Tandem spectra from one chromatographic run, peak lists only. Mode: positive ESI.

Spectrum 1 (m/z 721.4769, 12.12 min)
small peaks (0-10%) at m/z 81.0661 135.1182 137.0578 151.1483 167.0045 281.0760 335.2624 381.1874 573.4979 600.5167 718.5266 718.5644.
mid-size peaks (10-30%) at m/z 95.0828 107.0835 109.1022 119.0831 145.1026 183.0424 337.2759 465.2339 595.4675 651.4594 719.5518.
big peaks (30-100%) at m/z 148.9972 597.4901 598.4937 599.5031 721.4811.

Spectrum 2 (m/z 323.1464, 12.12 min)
small peaks (0-10%) at m/z 137.0621 140.9845 174.0046 183.0846 193.0805 197.0615 199.0695 209.0732 217.0472 228.0757 241.0547 255.0636 256.8895 279.8998 282.0767 283.0784 285.1120 311.1197 321.1538 321.2021.
mid-size peaks (10-30%) at m/z 213.0516 239.0708 259.0969 261.8985 271.1039 297.1123.
big peaks (30-100%) at m/z 281.0818 323.1483.

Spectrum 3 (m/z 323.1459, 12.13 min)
small peaks (0-10%) at m/z 137.0574 199.0371 215.0763 217.0834 220.8410 225.0524 225.0930 229.0558 236.1019 239.0363 241.0464 253.0399 259.0947 271.0887 277.1448 281.0467 282.0802 284.2982 296.1415 297.1117 311.1292 321.1519.
mid-size peaks (10-30%) at m/z 155.0838 213.0512 239.0680 255.0699.
big peaks (30-100%) at m/z 281.0776 323.1444.

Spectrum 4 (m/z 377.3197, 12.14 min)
mid-size peaks (10-30%) at m/z 145.0818 165.1615 193.0874 195.1102 196.1161 198.1360 199.1401 211.1526 215.1111 237.1168 251.1803 253.1992 256.9758 257.0963 270.1212 276.0944 313.1418 317.0591 330.3318 350.2191 359.2163 375.2067.
big peaks (30-100%) at m/z 125.1305 185.1295 252.1852 271.0924 375.1249 377.3164.

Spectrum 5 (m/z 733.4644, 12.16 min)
small peaks (0-10%) at m/z 109.0984 123.0428 165.0945 193.1243 203.1799 237.1066 256.0098 278.1714 304.2650 306.2753 313.2747 336.2674 488.3102 730.5712 731.3129 731.4135 731.5122 733.4696.
mid-size peaks (10-30%) at m/z 221.1890 249.1834 591.4525 607.4532 608.4668 731.5624.
big peaks (30-100%) at m/z 137.0590 277.1797 589.4447 590.4517.

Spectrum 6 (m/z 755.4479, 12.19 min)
small peaks (0-10%) at m/z 81.0692 117.0647 121.1030 123.1156 137.0586 193.0816 209.1317 213.1620 277.1788 306.2761 335.2716 337.1534 337.2761 351.2174 373.2008 461.2624 471.1735 532.4077 573.4959 647.4474 752.5212 753.4761 753.5378.
mid-size peaks (10-30%) at m/z 531.4068 611.4703 630.4394.
big peaks (30-100%) at m/z 629.4351 755.4453.

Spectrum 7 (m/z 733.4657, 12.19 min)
small peaks (0-10%) at m/z 95.0845 123.0404 138.0648 139.0642 148.1190 165.0760 167.1044 175.1471 183.0379 203.1830 213.1638 231.1741 237.1053 249.1867 271.1129 313.2733 431.2426 591.4493 607.4095 608.4582 673.5109 730.4378.
mid-size peaks (10-30%) at m/z 607.4598 731.5607.
big peaks (30-100%) at m/z 137.0587 277.1797 589.4467 590.4534.

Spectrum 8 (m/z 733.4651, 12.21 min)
small peaks (0-10%) at m/z 80.9463 149.0968 161.1050 176.1165 179.0744 238.1217 247.1746 258.1747 271.1284 306.2777 313.2718 325.1253 326.1315 351.2157 473.2534 568.9196 731.6097.
mid-size peaks (10-30%) at m/z 231.1744 249.1845 278.1787 591.4536 607.4520 608.4592.
big peaks (30-100%) at m/z 137.0585 277.1811 589.4473 590.4480 731.5656.

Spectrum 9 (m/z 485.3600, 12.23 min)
small peaks (0-10%) at m/z 97.0652 153.0526 179.1090 205.2066 239.0759 244.9138 260.0995 269.1310 349.2073 397.1873 425.1693 467.3918.
mid-size peaks (10-30%) at m/z 137.0561 175.0341 179.0712 184.8895 197.0788 223.0956 237.1101 293.1357 351.1995 442.3276 483.2151 483.2535 483.3324 483.3840.
big peaks (30-100%) at m/z 441.3349 485.3649.

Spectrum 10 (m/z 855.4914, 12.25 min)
small peaks (0-10%) at m/z 367.1595 499.2520 631.5506.
mid-size peaks (10-30%) at m/z 121.1000 230.9912 249.0034 269.1505 283.0210 341.0502 353.2692 355.2201 373.2384 579.2792 612.4725 663.5098 819.5958 838.5857 839.4888 851.6183 852.5925 853.4816 853.5950.
big peaks (30-100%) at m/z 611.4627 629.4783 630.4830 837.4760 838.4830 855.5004.

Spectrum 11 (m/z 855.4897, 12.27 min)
mid-size peaks (10-30%) at m/z 123.0396 134.8350 271.0050 284.0252 341.0485 373.0446 373.2365 374.2306 391.2555 405.2112 612.4688 617.5115 631.4927 744.7797 805.5881 807.5835 837.3770 852.5830 853.5098 853.6011.
big peaks (30-100%) at m/z 353.2658 611.4623 629.4787 630.4803 837.4741 838.4761 851.5802 855.4950.

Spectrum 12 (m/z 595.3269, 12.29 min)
small peaks (0-10%) at m/z 107.0833 123.0402 191.1861 229.1449 380.3012 391.1944 409.2168 436.1853 452.2083 460.2282 461.2291 479.2468 533.2453 539.2785 567.2891 568.3203 569.3137 592.4836 593.4478.
mid-size peaks (10-30%) at m/z 309.3278 311.3186 327.3338 421.2376 593.3961.
big peaks (30-100%) at m/z 310.3091 593.2809 593.5987 595.3258.

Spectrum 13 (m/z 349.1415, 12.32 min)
small peaks (0-10%) at m/z 137.0598 158.9564 167.0649 172.0526 183.0642 235.0939 238.1205 261.1459 298.1400 299.0360 306.1726 307.1966 323.0655 343.7899 345.9894.
mid-size peaks (10-30%) at m/z 149.0255 170.1248 203.1523 211.8743 223.0953 289.1741 291.1252 305.1096 333.1693 347.1721 347.2094 347.2454.
big peaks (30-100%) at m/z 349.1396.

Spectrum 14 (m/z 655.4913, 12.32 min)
small peaks (0-10%) at m/z 120.0877 237.1145 237.1475 239.0851 277.1828 305.2417 319.2256 337.2842 355.1793 375.2437 411.1018 473.2046 496.3419 514.7338 516.9125 531.4058 556.2676 593.1968 622.2654 640.5323 651.4748 651.9586.
mid-size peaks (10-30%) at m/z 123.0439 327.1562 653.4097 653.4627.
big peaks (30-100%) at m/z 119.0838 655.4888.

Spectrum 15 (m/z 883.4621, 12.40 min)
small peaks (0-10%) at m/z 121.1004 183.0566 195.0965 196.9598 219.0987 269.1732 270.9851 272.9942 273.1946 286.9862 288.9963 323.1984 329.0270 330.0362 335.2567 357.2469 379.2732 429.3705 438.2072 443.2368 606.2408 607.2420 655.4843 880.5842 881.6331.
mid-size peaks (10-30%) at m/z 437.1929 605.2355.
big peaks (30-100%) at m/z 883.4598.

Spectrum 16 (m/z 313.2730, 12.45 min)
small peaks (0-10%) at m/z 85.0989 95.0489 95.0842 113.1272 115.9654 123.0407 123.0617 137.0573 138.0665 176.0844 181.0798 202.0130 218.8710 237.1146 238.1064 239.2340 243.2120 245.0801 249.9817 251.1104 257.2452 258.2550 282.0511 296.1073 297.1135.
mid-size peaks (10-30%) at m/z 271.0944.
big peaks (30-100%) at m/z 257.0836 313.2754.

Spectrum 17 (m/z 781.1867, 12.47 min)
small peaks (0-10%) at m/z 119.0835 191.1091 207.0320 223.0628 225.0415 281.0511 285.0059 299.0663 301.0617 339.2893 355.0720 356.0663 361.0368 371.1023 372.1014 373.0992 429.0872 431.0861 439.2120 445.1100 446.1237 447.1241 777.4523 778.5495 779.4828.
mid-size peaks (10-30%) at m/z 777.5530 779.5600.
big peaks (30-100%) at m/z 781.1891.

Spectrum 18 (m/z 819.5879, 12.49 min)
small peaks (0-10%) at m/z 101.0707 119.0845 123.0401 135.1171 148.9914 151.0749 181.0818 251.1173 255.1385 271.1580 326.1504 339.0557 385.1244 485.2896 519.2916 530.3627 575.4852 687.4031 743.6294 801.5942 815.5436 815.6041 816.0917 816.5591 817.4159 817.5527 817.6154.
big peaks (30-100%) at m/z 819.5907.

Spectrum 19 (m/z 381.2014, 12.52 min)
small peaks (0-10%) at m/z 97.0603 121.0598 184.8828 201.0569 214.9703 215.0307 215.0634 229.1989 235.1348 249.1136 271.1250 281.1331 296.1416 319.1901 321.1732 339.1608 339.2357.
mid-size peaks (10-30%) at m/z 123.0402 137.0549 181.0788 257.0772 271.0981 314.1484 379.1756 379.2097 379.2807.
big peaks (30-100%) at m/z 313.1448 381.1987.

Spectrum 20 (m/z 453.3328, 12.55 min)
small peaks (0-10%) at m/z 99.0409 101.0693 153.0946 155.0674 179.1033 185.1196 186.9285 188.0365 189.1604 193.0852 197.0777 202.9854 209.0551 209.0728 229.0851 236.1040 261.1109 261.2327 275.1712 281.3211 310.0914 323.1451 325.1722 411.1205 451.2277 451.3034.
big peaks (30-100%) at m/z 187.0359 453.3339.

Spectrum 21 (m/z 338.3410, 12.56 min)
small peaks (0-10%) at m/z 81.0721 100.0751 109.0667 111.0808 123.0401 123.1150 135.1168 138.0538 139.1456 149.8631 170.1510 173.9852 179.0697 191.1788 191.1995 200.0880 209.1882 211.0903 283.1091 304.3085 317.0897 325.1808 336.1841.
mid-size peaks (10-30%) at m/z 83.0849 137.0554 321.3095 336.2260.
big peaks (30-100%) at m/z 338.3429.

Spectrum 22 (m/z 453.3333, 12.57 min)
small peaks (0-10%) at m/z 163.1120 188.0382 205.0458 251.1218 451.2287.
big peaks (30-100%) at m/z 187.0358 453.3344.

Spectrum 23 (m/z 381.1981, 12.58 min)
small peaks (0-10%) at m/z 164.0818 191.1164 193.0854 193.1232 197.1269 200.9816 205.0868 223.0940 225.0542 229.0533 229.0890 233.1434 241.0442 293.1689 297.1413 300.9375 379.1713.
mid-size peaks (10-30%) at m/z 109.0978 135.0766 137.0537 215.0358 215.0684 216.0369 245.0802 257.0815 271.0937 379.2065.
big peaks (30-100%) at m/z 313.1438.

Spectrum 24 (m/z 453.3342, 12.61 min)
small peaks (0-10%) at m/z 97.0652 123.0404 149.1308 188.0416 205.0455 451.2307.
big peaks (30-100%) at m/z 187.0363 453.3341.

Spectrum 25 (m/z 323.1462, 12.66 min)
small peaks (0-10%) at m/z 105.0712 120.0891 123.0774 123.1182 130.1318 137.0986 155.0819 183.0996 184.9773 209.0707 217.0491 239.0663 243.0614 254.8745 279.9011 282.0788 321.2001 321.2582.
mid-size peaks (10-30%) at m/z 213.0545 241.0509 255.0611 271.0904 285.1098 297.1122 321.1250 321.1673.
big peaks (30-100%) at m/z 281.0760 323.1461.

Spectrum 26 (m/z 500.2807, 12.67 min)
mid-size peaks (10-30%) at m/z 145.0490 154.9875 160.9925 194.9657 498.2390.
big peaks (30-100%) at m/z 97.0275 135.1155 137.0580 148.9904 163.0634 179.0659 179.1109 181.0821 223.0878 225.0362 259.1015 271.1168 310.1015 310.1864 342.1273 358.1505 358.6502 359.1329 360.1653 497.2260 497.2543 497.3049 500.2773.

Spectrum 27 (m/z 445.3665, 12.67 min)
mid-size peaks (10-30%) at m/z 111.1122 125.1300 138.0615 139.1432 149.0431 153.0476 159.1130 191.1833 193.0865 235.1334 239.0869 257.1195 275.1626 278.2607 313.0524 328.6602 333.1741 385.1953 403.3608 404.1990 406.3026.
big peaks (30-100%) at m/z 85.0999 97.1015 139.0749 307.3042 427.3509 443.1980 445.3693.

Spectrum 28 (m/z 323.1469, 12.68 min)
small peaks (0-10%) at m/z 80.9472 109.1012 162.1301 165.0965 235.1279 261.8981 266.0870 312.1294.
mid-size peaks (10-30%) at m/z 141.0668 175.0364 213.0548 215.0677 233.8987 237.1134 239.0705 241.0482 253.0842 255.0625 257.0850 267.0614 281.0826 282.0801 297.1126 299.0907 311.1251 321.1349 321.1672.
big peaks (30-100%) at m/z 323.1506.

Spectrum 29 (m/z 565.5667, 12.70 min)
small peaks (0-10%) at m/z 122.1003 123.0423 188.1176 237.1099 237.2164 251.1257 264.2509 300.3029 305.2440 312.3242 313.0670 323.1491 325.1669 327.3380 381.3521 459.3283 474.4442 517.2523 535.2514.
mid-size peaks (10-30%) at m/z 281.2957 283.2841 299.3037 309.3224 311.3112 563.3100.
big peaks (30-100%) at m/z 282.2800 310.3116 565.5707.

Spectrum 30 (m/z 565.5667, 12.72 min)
small peaks (0-10%) at m/z 197.1953 205.0469 209.0822 223.0952 234.2956 260.0936 276.2686 284.2905 300.3059 328.3394 349.1659 378.2215 433.2321 447.2153 530.4835 548.4928 548.5562 563.4202.
mid-size peaks (10-30%) at m/z 281.2925 283.2824 299.3075 309.3281 311.3120 327.3371 563.2964.
big peaks (30-100%) at m/z 282.2785 310.3115 565.5685.

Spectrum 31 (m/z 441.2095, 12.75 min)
mid-size peaks (10-30%) at m/z 121.0613 127.1069 133.0872 135.0736 153.0503 181.0809 184.1219 197.0521 209.0816 233.0324 248.2383 249.1053 267.1248 267.1684 268.1744 307.3010 311.1490 323.1347 381.1765 421.2980 425.0381 434.2836.
big peaks (30-100%) at m/z 97.1000 123.0444 197.0762 439.1924 439.2286 441.2142.

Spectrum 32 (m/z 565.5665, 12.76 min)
small peaks (0-10%) at m/z 123.0408 266.1109 277.1772 284.2866 295.1118 300.3101 312.3131 328.3417 495.2201.
mid-size peaks (10-30%) at m/z 281.2943 283.2823 299.3096 309.3289 311.3101 327.3363 563.3077.
big peaks (30-100%) at m/z 282.2797 310.3113 565.5689.

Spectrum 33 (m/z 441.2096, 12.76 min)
mid-size peaks (10-30%) at m/z 122.0661 125.0214 132.1039 137.0570 139.0761 151.0768 156.1137 173.1195 177.0526 181.0843 183.0356 195.2145 202.0925 237.1136 239.2437 340.1086 340.1744 346.7963 377.1528 396.2224 423.3378.
big peaks (30-100%) at m/z 123.0399 191.1755 311.1485 325.1584 439.1968 439.2448 441.2142.

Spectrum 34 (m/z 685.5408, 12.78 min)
small peaks (0-10%) at m/z 81.0703 95.0877 107.0809 133.0998 147.1153 149.0915 163.1488 180.1474 185.1335 193.0838 205.1570 209.0792 263.2040 265.1415 304.2670 327.1348 338.2837 389.2278 682.5506 683.3358 683.3769.
mid-size peaks (10-30%) at m/z 332.2661 333.2747 337.2763 683.5250.
big peaks (30-100%) at m/z 179.1424 331.2635 685.5447.

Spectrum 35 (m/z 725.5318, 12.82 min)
small peaks (0-10%) at m/z 155.0080 163.1458 333.1711 337.2682 347.2767 371.2531 377.2747 401.2360 405.2952 428.2754 445.2935 571.5124 587.5421 596.4714 597.4808 603.5221 685.4373 708.5253 709.5293 721.4905 723.3641.
mid-size peaks (10-30%) at m/z 148.9959 427.2820 599.5048 722.4750 723.4838.
big peaks (30-100%) at m/z 707.5247 725.5320.

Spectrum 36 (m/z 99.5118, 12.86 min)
mid-size peaks (10-30%) at m/z 78.9978 89.0053 98.0072.
big peaks (30-100%) at m/z 88.0051 97.0091.

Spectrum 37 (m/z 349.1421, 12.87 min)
small peaks (0-10%) at m/z 124.1238 136.1220 162.9046 163.9916 167.0646 179.0508 186.1233 190.0638 203.9679 214.8851 223.0989 229.1358 233.1184 243.0789 244.0692 251.1275 254.1033 288.9933 291.1170 291.1613 293.2144 331.2011 347.1322 347.1856 347.2142 347.2502 347.2709.
big peaks (30-100%) at m/z 349.1405.

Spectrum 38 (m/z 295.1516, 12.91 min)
small peaks (0-10%) at m/z 90.9764 97.0677 102.0632 111.0772 115.9652 132.1384 137.0582 141.0499 163.0389 172.0735 177.0855 189.9842 195.0974 207.1377 210.0264 223.1086 233.1118 237.1056 237.1240 281.0490 293.1638.
mid-size peaks (10-30%) at m/z 91.0554 123.0383 179.0701 181.0824 196.1014 235.0895.
big peaks (30-100%) at m/z 295.1533.

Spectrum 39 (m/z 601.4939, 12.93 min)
small peaks (0-10%) at m/z 79.0567 85.1008 123.0399 125.0589 136.1215 137.0552 140.0668 175.0392 197.0947 290.0572 293.1866 319.1520 323.1478 345.2452 346.2412 349.1405 351.2242 359.2508 364.1769 429.3433 465.1922 560.9837 599.2947 599.3506 599.4866.
mid-size peaks (10-30%) at m/z 598.3130 599.5355.
big peaks (30-100%) at m/z 601.4972.

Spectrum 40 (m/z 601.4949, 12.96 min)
small peaks (0-10%) at m/z 89.0616 95.0845 104.9895 109.1012 119.0850 137.0529 138.0617 164.0770 197.0897 197.1085 205.1135 206.0839 239.1251 244.1799 273.2189 323.1593 345.2426 384.2039 403.1854 467.3750 485.2354 511.2320 547.2528 598.6011 599.2149 599.4551.
mid-size peaks (10-30%) at m/z 599.5327.
big peaks (30-100%) at m/z 601.4974.

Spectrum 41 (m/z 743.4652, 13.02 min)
small peaks (0-10%) at m/z 107.0863 122.1041 145.0999 160.1188 161.1350 193.0861 255.1208 295.1965 312.2858 324.2024 466.2394 467.3843 487.2170 555.3522 595.4739 741.1690 741.4393.
mid-size peaks (10-30%) at m/z 148.9964 599.5203 615.5017 617.4618 618.4625 740.5339 741.0265 741.4022 741.5359 741.5759.
big peaks (30-100%) at m/z 743.4600.

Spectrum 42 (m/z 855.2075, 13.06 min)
small peaks (0-10%) at m/z 207.0334 223.0635 225.0439 267.0013 281.0507 282.0482 283.0440 285.0105 298.0856 299.0635 301.0571 313.2742 341.0193 355.0687 356.0735 357.0695 359.0279 360.0203 372.1039 373.1000 445.1277 446.1229 447.1147 851.6074 852.5963 853.5876.
mid-size peaks (10-30%) at m/z 371.1025.
big peaks (30-100%) at m/z 855.2075.

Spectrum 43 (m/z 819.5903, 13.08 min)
small peaks (0-10%) at m/z 123.0368 149.0430 175.1409 187.0376 247.1321 266.9980 271.1106 285.0160 299.0704 313.2744 353.2713 355.0682 359.0223 369.2433 486.2514 533.3665 592.5059 802.5731 815.6187 816.5909 817.4231.
mid-size peaks (10-30%) at m/z 656.5476 815.5537 817.5988.
big peaks (30-100%) at m/z 591.4949 655.5460 817.5087 819.5909.

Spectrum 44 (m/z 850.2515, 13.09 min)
mid-size peaks (10-30%) at m/z 225.0402 281.0545 285.0031 297.0771 299.0666 300.0631 341.0154 356.0705 357.0733 359.0261 359.1596 429.0947 446.1216 448.1169 464.2361 503.1172 815.2236 846.6486 847.4678 847.6415 848.4045.
big peaks (30-100%) at m/z 223.0640 355.0682 371.0991 372.1041 373.0931 445.1239 808.0026.

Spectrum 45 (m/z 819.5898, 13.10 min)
small peaks (0-10%) at m/z 109.0985 200.9996 239.0930 267.1608 281.1773 313.2730 327.1453 335.1597 338.1052 355.0687 463.2578 519.2657 539.2808 579.2730 637.5308 655.4305 657.5541 658.5365 765.4606 815.5593 816.5225.
mid-size peaks (10-30%) at m/z 187.0349 591.4945 592.4988 656.5432.
big peaks (30-100%) at m/z 655.5433 817.5082 819.5916.

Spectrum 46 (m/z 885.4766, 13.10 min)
small peaks (0-10%) at m/z 119.0872 123.0395 169.0840 181.0799 237.1124 253.1455 270.9884 271.9860 279.1360 283.1108 288.9919 329.0282 335.2570 337.2669 448.2551 459.0895 509.2199 606.2366 608.2579 609.2562 692.5693 881.4351 881.4888 882.6349 883.4760.
mid-size peaks (10-30%) at m/z 605.2371 607.2527.
big peaks (30-100%) at m/z 885.4757.

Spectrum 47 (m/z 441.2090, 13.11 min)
mid-size peaks (10-30%) at m/z 105.0714 115.0825 151.1121 175.1455 179.1416 181.0819 193.0615 193.0841 195.0923 206.8801 209.0769 209.1165 223.0619 223.0983 233.1066 235.1309 255.1205 288.0083 367.1800 403.2034.
big peaks (30-100%) at m/z 123.0384 137.0567 183.0640 197.0777 239.0886 439.1986 439.2348 441.2043.

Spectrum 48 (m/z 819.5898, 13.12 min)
small peaks (0-10%) at m/z 165.0841 167.0511 188.0432 249.2136 311.1747 313.2694 339.2903 353.2537 357.0795 501.2718 637.5244 638.5353 657.5427 666.3248 773.4661 815.2117 815.5333 815.5993 816.5570 817.4261 817.5955 817.6548.
mid-size peaks (10-30%) at m/z 187.0372 591.4959 817.5168.
big peaks (30-100%) at m/z 655.5401 656.5456 819.5892.

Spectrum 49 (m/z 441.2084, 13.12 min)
mid-size peaks (10-30%) at m/z 78.9761 97.0648 137.0676 149.0403 151.1384 153.0525 179.0480 193.0899 211.0894 237.1196 251.1325 252.1376 267.1110 281.1016 289.2110 311.1418 313.1475 323.1799 352.1490 379.1044 379.2152 421.2229 439.5077.
big peaks (30-100%) at m/z 123.0427 255.1200 439.1981 439.2398 441.2078.

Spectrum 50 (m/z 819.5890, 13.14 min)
small peaks (0-10%) at m/z 79.0529 117.0566 137.0583 153.0460 188.0385 209.0781 213.1771 223.0930 295.1629 339.2940 353.2663 387.2339 410.2238 539.2631 575.4987 591.4943 592.4931 637.5445 657.5465 815.5667 816.5700 817.4471.
mid-size peaks (10-30%) at m/z 187.0386 817.5142 817.6389.
big peaks (30-100%) at m/z 655.5384 656.5431 819.5912.

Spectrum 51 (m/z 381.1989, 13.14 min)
small peaks (0-10%) at m/z 97.0331 111.0779 123.0429 166.0837 174.1166 178.0942 179.1139 181.0879 209.0889 210.0802 243.1089 245.0833 251.1270 253.0979 259.0927 271.0937 291.2325 309.1356 315.1447 324.1932 379.1377.
mid-size peaks (10-30%) at m/z 137.0613 229.0807 257.0820 314.1518 379.1726 379.2100.
big peaks (30-100%) at m/z 313.1436.

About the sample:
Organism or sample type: Citrus sinensis
MS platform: maXis 4G
Study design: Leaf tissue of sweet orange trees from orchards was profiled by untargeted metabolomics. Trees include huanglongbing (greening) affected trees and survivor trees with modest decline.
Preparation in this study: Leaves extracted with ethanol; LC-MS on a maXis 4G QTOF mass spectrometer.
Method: maXis 4G LC-MS
Material: leaf
Extract: ethanol
Project: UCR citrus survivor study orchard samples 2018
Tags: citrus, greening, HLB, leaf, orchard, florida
